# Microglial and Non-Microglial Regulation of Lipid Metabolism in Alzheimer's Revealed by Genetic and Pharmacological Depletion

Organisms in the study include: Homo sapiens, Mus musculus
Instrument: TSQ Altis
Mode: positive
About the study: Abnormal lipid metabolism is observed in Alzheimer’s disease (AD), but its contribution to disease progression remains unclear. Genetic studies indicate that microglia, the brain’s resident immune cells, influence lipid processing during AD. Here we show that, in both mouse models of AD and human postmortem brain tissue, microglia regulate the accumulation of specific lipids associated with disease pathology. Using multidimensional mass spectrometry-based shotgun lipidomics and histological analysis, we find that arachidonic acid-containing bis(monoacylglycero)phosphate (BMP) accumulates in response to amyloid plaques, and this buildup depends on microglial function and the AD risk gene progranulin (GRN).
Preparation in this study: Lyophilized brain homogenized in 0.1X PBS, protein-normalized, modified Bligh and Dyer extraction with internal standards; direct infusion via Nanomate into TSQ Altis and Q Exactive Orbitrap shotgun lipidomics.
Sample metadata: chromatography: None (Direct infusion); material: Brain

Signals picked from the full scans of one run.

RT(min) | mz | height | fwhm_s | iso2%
0.79 | 925.5 | 3.0e5 | 39 | -
0.79 | 665.9 | 3.0e5 | 15 | -
0.79 | 538.7 | 2.9e5 | 3 | -
0.79 | 935.9 | 2.9e5 | 7 | -
0.79 | 646.2 | 6.5e5 | 2 | -
0.79 | 749.2 | 6.0e5 | 3 | -
0.79 | 972.5 | 5.1e5 | 13 | -
0.79 | 647.4 | 5.0e5 | 255 | -
0.79 | 574.9 | 4.5e5 | 9 | -
0.79 | 990.5 | 3.7e5 | 282 | -
0.79 | 706.0 | 3.6e5 | 10 | -
0.79 | 655.3 | 3.6e5 | 6 | -
0.79 | 649.1 | 3.6e5 | 254 | -
0.79 | 534.8 | 3.3e5 | 14 | -
0.79 | 527.0 | 3.3e5 | 5 | -
0.79 | 757.1 | 3.1e5 | 4 | -
0.80 | 750.7 | 4.4e5 | 4 | -
0.80 | 536.2 | 3.9e5 | 10 | -
0.80 | 685.7 | 3.8e5 | 12 | -
0.80 | 983.5 | 3.6e5 | 4 | -
0.80 | 962.6 | 3.2e5 | 24 | -
0.80 | 604.0 | 3.1e5 | 11 | -
0.80 | 629.5 | 3.0e5 | 12 | -
0.81 | 573.4 | 6.8e5 | 17 | -
0.81 | 909.0 | 4.0e5 | 4 | -
0.81 | 580.3 | 4.0e5 | 16 | -
0.81 | 686.6 | 3.7e5 | 261 | -
0.81 | 911.5 | 3.6e5 | 266 | -
0.81 | 666.4 | 3.0e5 | 266 | -
0.81 | 845.2 | 2.9e5 | 4 | -
0.82 | 783.5 | 1.9e6 | 2 | -
0.82 | 545.3 | 6.3e5 | 13 | -
0.82 | 544.2 | 4.9e5 | 9 | -
0.82 | 615.2 | 4.4e5 | 8 | -
0.82 | 616.3 | 3.9e5 | 13 | -
0.82 | 551.8 | 3.3e5 | 9 | -
0.82 | 541.2 | 3.2e5 | 22 | -
0.82 | 662.0 | 3.1e5 | 9 | -
0.83 | 726.5 | 4.4e5 | 308 | -
0.83 | 763.0 | 3.8e5 | 3 | -
